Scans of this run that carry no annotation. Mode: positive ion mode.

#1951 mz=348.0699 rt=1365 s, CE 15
134.940: 120,
136.063: 822,
175.020: 141,
204.834: 999,
214.845: 146,
217.927: 137,
222.840: 339,
223.033: 137,
240.850: 180,
248.828: 356,
249.840: 201,
266.829: 177,
266.836: 175,
272.856: 163,
289.843: 163,
293.826: 266,
311.837: 146,
342.767: 137

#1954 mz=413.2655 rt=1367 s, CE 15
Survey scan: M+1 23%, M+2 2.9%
122.947: 290,
156.891: 289,
210.122: 319,
239.873: 492,
240.963: 275,
254.850: 348,
256.847: 405,
265.810: 999,
272.867: 449,
314.764: 348,
322.818: 333,
347.830: 376,
354.761: 348,
355.800: 290,
356.767: 420,
363.383: 376,
369.836: 290,
396.831: 405

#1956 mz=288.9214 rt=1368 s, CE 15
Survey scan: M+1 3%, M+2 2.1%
111.892: 410,
118.911: 571,
119.087: 410,
127.862: 482,
128.875: 749,
154.082: 999,
170.862: 518,
200.847: 518,
204.833: 428,
206.901: 518,
210.870: 482,
210.875: 463,
211.861: 571,
214.875: 803,
222.841: 428,
226.888: 428,
238.884: 552,
249.831: 464

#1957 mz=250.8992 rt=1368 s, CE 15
116.934: 423,
119.015: 384,
123.895: 941,
128.910: 519,
131.932: 596,
132.905: 788,
133.913: 999,
134.913: 615,
150.916: 339,
151.916: 423,
172.864: 884,
178.909: 941,
181.920: 634,
186.879: 730,
194.909: 557,
200.916: 346,
206.082: 461,
233.833: 365

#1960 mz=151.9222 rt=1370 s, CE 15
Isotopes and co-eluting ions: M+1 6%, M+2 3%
149.471: 999

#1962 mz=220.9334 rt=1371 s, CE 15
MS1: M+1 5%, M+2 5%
109.994: 287,
111.892: 437,
113.019: 237,
132.905: 412,
133.914: 350,
134.922: 200,
151.923: 999,
152.903: 200,
156.891: 175,
157.892: 237,
162.907: 262,
190.074: 200

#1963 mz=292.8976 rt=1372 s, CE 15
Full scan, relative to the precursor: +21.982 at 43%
128.875: 436,
156.891: 363,
167.118: 418,
175.878: 599,
176.145: 472,
178.124: 509,
190.850: 400,
204.894: 381,
220.925: 363,
222.843: 418,
224.910: 433,
227.883: 400,
228.933: 999,
232.833: 654,
232.905: 683,
233.036: 400,
234.834: 563,
268.924: 599

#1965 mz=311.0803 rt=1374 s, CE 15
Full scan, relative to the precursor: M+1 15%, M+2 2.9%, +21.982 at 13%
108.046: 173,
140.958: 68,
156.076: 111,
171.854: 69,
190.860: 70,
192.871: 196,
209.871: 999,
209.983: 70,
210.875: 130,
211.873: 325,
227.881: 102,
228.886: 101,
229.075: 83,
250.900: 75,
251.900: 150,
260.886: 66,
303.238: 79,
311.077: 66

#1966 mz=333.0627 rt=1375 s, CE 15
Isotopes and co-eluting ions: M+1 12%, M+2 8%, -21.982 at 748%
132.902: 606,
132.908: 482,
144.912: 803,
186.836: 589,
193.873: 660,
199.945: 446,
217.245: 999,
220.193: 803,
222.916: 446,
225.058: 500,
240.878: 589,
249.831: 714,
250.845: 874,
255.861: 428,
272.849: 500,
282.804: 428,
290.855: 464,
292.808: 910

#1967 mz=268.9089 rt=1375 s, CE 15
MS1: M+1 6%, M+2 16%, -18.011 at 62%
120.953: 315,
131.909: 347,
132.905: 789,
136.063: 242,
153.107: 442,
162.912: 242,
171.857: 482,
176.913: 509,
192.869: 421,
192.882: 368,
200.838: 263,
209.873: 999,
210.879: 385,
212.867: 547,
213.865: 273,
217.939: 358,
239.141: 305,
247.943: 284

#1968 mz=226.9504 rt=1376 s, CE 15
124.846: 652,
132.906: 999,
143.908: 825,
148.910: 652,
156.893: 825,
167.915: 869,
170.932: 782

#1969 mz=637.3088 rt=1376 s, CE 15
136.059: 615,
158.963: 512,
258.870: 512,
262.867: 845,
301.081: 538,
311.805: 692,
314.016: 973,
350.822: 512,
362.039: 589,
398.938: 871,
412.275: 589,
415.040: 538,
490.724: 563,
503.269: 819,
535.290: 999,
561.684: 640,
573.699: 666,
602.666: 717

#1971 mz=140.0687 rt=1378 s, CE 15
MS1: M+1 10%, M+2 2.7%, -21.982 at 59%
124.074: 999,
131.447: 580

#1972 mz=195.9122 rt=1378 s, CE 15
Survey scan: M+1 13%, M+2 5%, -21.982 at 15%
106.848: 431,
125.964: 363,
132.904: 363,
136.895: 431,
138.964: 704,
150.980: 402,
188.827: 999

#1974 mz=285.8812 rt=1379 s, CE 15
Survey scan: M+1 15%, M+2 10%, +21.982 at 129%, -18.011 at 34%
138.085: 122,
174.887: 112,
191.877: 122,
192.872: 394,
198.955: 125,
209.875: 999,
210.874: 459,
210.883: 304,
211.871: 232,
212.868: 184,
227.876: 227,
227.883: 718,
228.901: 125,
229.876: 151,
230.837: 101,
232.903: 98,
235.856: 119,
273.063: 202

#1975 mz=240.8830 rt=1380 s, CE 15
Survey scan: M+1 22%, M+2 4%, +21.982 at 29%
103.055: 571,
133.911: 485,
134.911: 428,
141.071: 999,
154.187: 428,
155.861: 542,
155.872: 428,
169.930: 428,
171.098: 856,
174.858: 599,
184.861: 400,
188.860: 542,
207.870: 599,
208.881: 599,
209.070: 999,
210.882: 999,
222.910: 428

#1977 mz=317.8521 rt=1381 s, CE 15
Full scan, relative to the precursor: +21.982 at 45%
112.902: 818,
129.910: 726,
131.908: 757,
151.187: 908,
161.116: 787,
173.851: 545,
179.213: 484,
180.902: 842,
191.827: 484,
198.840: 666,
210.882: 605,
212.883: 999,
213.843: 726,
218.876: 999,
220.878: 818,
261.907: 696,
268.846: 541,
269.850: 878

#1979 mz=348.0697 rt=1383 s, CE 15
119.035: 309,
136.063: 999,
156.889: 176,
196.041: 245,
204.829: 632,
204.835: 204,
205.839: 340,
210.880: 197,
222.841: 218,
240.850: 165,
248.826: 224,
249.836: 346,
252.976: 181,
265.840: 149,
266.829: 183,
266.835: 205,
270.849: 160,
312.777: 240

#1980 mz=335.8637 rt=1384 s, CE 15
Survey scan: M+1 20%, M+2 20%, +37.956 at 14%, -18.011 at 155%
122.947: 408,
182.901: 608,
186.955: 591,
206.903: 877,
226.904: 510,
229.872: 387,
234.824: 428,
244.875: 714,
266.793: 387,
272.891: 999,
273.868: 489,
274.885: 652,
277.835: 469,
283.804: 408,
296.808: 468,
299.180: 550,
302.840: 836,
326.937: 979

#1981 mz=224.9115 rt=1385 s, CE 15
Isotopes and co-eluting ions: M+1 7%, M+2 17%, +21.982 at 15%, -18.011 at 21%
118.998: 340,
132.901: 999,
138.909: 340,
141.089: 409,
149.905: 659,
153.074: 473,
167.919: 477,
196.903: 772,
223.097: 318

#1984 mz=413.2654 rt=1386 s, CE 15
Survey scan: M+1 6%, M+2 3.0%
131.965: 999,
198.134: 329,
212.872: 400,
245.771: 353,
248.150: 341,
250.825: 306,
261.769: 306,
264.800: 540,
272.816: 341,
273.828: 364,
287.785: 364,
289.825: 317,
326.799: 482,
329.949: 329,
334.848: 494,
335.262: 400,
354.798: 400,
355.803: 607

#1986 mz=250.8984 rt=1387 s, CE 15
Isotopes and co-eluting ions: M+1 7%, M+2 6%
126.922: 156,
130.897: 148,
131.048: 140,
133.879: 133,
133.913: 999,
144.869: 195,
148.062: 367,
149.903: 279,
151.922: 140,
165.904: 148,
167.917: 397,
179.907: 203,
189.868: 162,
193.897: 148,
194.913: 140,
206.883: 203,
232.869: 211,
234.081: 133

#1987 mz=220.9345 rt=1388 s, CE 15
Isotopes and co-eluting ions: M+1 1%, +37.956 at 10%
116.975: 283,
117.911: 209,
132.939: 219,
133.911: 414,
133.916: 999,
141.868: 172,
142.068: 283,
144.080: 197,
150.916: 222,
150.963: 234,
151.916: 271,
151.924: 234,
156.892: 566,
168.927: 185,
170.910: 185,
179.899: 259,
180.925: 419

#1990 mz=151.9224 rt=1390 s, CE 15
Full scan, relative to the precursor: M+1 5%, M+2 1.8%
114.278: 999,
116.929: 904,
124.381: 761

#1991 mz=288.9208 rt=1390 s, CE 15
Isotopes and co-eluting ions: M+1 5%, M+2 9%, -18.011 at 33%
146.884: 532,
175.091: 350,
195.868: 350,
208.892: 376,
209.872: 999,
210.873: 818,
212.252: 350,
212.867: 350,
212.874: 377,
212.883: 747,
214.881: 375,
229.883: 441,
232.831: 441,
248.839: 363,
249.870: 480,
251.130: 310,
251.904: 480,
254.872: 350

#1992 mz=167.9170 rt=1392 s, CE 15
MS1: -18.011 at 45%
103.485: 999

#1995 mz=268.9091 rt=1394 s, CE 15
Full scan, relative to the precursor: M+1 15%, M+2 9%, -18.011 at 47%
107.874: 302,
109.081: 293,
128.841: 321,
135.001: 513,
136.933: 385,
147.929: 247,
171.859: 275,
172.857: 302,
180.943: 218,
180.991: 211,
188.910: 394,
192.872: 321,
209.871: 568,
210.838: 284,
210.880: 999,
211.875: 266,
212.880: 293,
214.925: 330

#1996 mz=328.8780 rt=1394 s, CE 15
153.031: 115,
183.117: 124,
209.243: 287,
231.823: 133,
240.880: 305,
242.873: 133,
247.833: 164,
248.890: 115,
253.212: 155,
257.288: 137,
264.326: 212,
269.839: 122,
269.850: 164,
270.838: 169,
270.848: 273,
287.849: 999,
288.860: 195,
290.850: 190

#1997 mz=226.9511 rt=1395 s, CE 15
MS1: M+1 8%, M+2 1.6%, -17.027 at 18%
116.141: 346,
120.955: 622,
132.906: 783,
136.993: 691,
148.924: 322,
149.906: 691,
155.976: 599,
156.204: 668,
167.910: 487,
167.916: 999,
204.829: 876,
219.760: 322,
224.966: 599

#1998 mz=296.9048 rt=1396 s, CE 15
134.940: 256,
171.856: 616,
172.860: 224,
173.870: 268,
173.875: 291,
189.869: 999,
191.864: 352,
192.845: 208,
196.865: 280,
203.828: 208,
207.873: 200,
210.162: 272,
210.882: 280,
211.861: 224,
211.887: 408,
232.861: 280,
264.848: 240,
280.844: 424

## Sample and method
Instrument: Waters SYNAPT G2-S
